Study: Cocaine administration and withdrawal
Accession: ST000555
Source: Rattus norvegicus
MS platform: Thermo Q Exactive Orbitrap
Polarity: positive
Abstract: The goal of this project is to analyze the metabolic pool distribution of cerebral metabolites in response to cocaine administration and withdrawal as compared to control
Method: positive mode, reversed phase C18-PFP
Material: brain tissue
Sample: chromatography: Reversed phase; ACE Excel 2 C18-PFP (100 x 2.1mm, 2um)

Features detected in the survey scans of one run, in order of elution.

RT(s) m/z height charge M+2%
181 643.9 4.4e4 - -
181 693.7 4.1e4 - -
181 712.4 3.7e4 - -
181 688.6 3.2e4 - -
181 656.4 3.1e4 - -
181 860.3 3.0e4 - -
181 609.1 1.2e5 1 -
181 279.2 1.0e5 - -
181 812.3 5.8e4 - -
181 280.2 5.1e4 - -
181 711.3 4.9e4 - -
181 569.2 3.9e4 - -
181 874.0 3.1e4 - -
181 957.7 3.1e4 - -
181 826.7 3.0e4 - -
181 696.9 2.9e4 - -
181 928.9 2.8e4 - -
181 766.1 2.8e4 - -
181 788.9 2.6e4 - -
182 216.1 9.7e4 - -
182 731.1 5.7e4 - -
182 603.7 5.4e4 - -
182 739.9 4.3e4 - -
182 808.4 3.8e4 - -
182 674.5 3.2e4 - -
182 571.4 3.0e4 1 -
182 897.3 7.0e4 1 -
182 628.2 5.4e4 - -
182 756.3 4.4e4 - -
182 793.0 4.2e4 - -
182 562.4 3.1e4 - -
182 840.8 3.1e4 - -
182 333.2 3.0e4 - -
182 657.5 3.0e4 - -
182 804.2 3.0e4 - -
182 762.1 2.7e4 - -
182 317.3 2.6e4 - -
182 897.7 8.2e4 - -
182 692.4 7.6e4 1 -
182 694.7 5.7e4 - -
182 681.6 5.5e4 - -
182 403.0 5.5e4 - -
182 629.2 5.4e4 - -
182 685.1 4.6e4 - -
182 225.2 4.4e4 - -
182 912.2 4.3e4 1 -
182 861.3 3.8e4 - -
182 545.1 3.8e4 - -
182 554.2 3.8e4 - -
182 778.8 3.5e4 - -
182 348.3 3.4e4 - -
182 462.2 3.1e4 - -
182 845.3 3.1e4 - -
182 728.7 2.7e4 - -
182 608.4 2.6e4 - -
183 346.2 8.6e4 - -
183 680.9 7.7e4 - -
183 347.2 7.1e4 - -
183 703.5 3.4e4 - -
183 802.9 3.0e4 - -
183 965.1 3.0e4 - -
183 611.9 2.9e4 - -
183 349.2 2.9e4 - -
183 328.0 2.9e4 - -
183 755.5 2.9e4 - -
183 710.8 2.9e4 - -
183 678.7 1.1e5 - -
183 770.3 9.4e4 - -
183 766.9 8.3e4 - -
183 211.2 7.1e4 - -
183 743.2 6.4e4 - -
183 718.8 4.4e4 - -
183 358.3 4.4e4 - -
183 765.8 4.1e4 - -
183 543.2 3.8e4 - -
183 782.4 3.2e4 1 -
184 931.5 4.7e4 - -
184 707.9 4.5e4 - -
184 547.5 4.5e4 - -
184 655.7 4.2e4 - -
184 654.3 3.2e4 - -
184 612.7 3.2e4 - -
184 800.9 2.8e4 - -
184 274.2 2.7e4 - -
184 821.9 2.7e4 - -
184 591.7 1.0e5 - -
184 981.4 7.4e4 - -
184 777.8 6.8e4 - -
184 784.2 4.2e4 1 -
184 666.5 4.0e4 - -
184 780.7 3.8e4 - -
184 616.3 3.5e4 - -
184 853.1 3.5e4 - -
184 815.7 2.8e4 - -
184 473.4 2.8e4 - -
184 776.5 5.9e4 - -
184 550.4 4.3e4 - -
184 675.6 3.9e4 - -
184 966.1 3.2e4 - -
185 467.5 5.1e4 - -
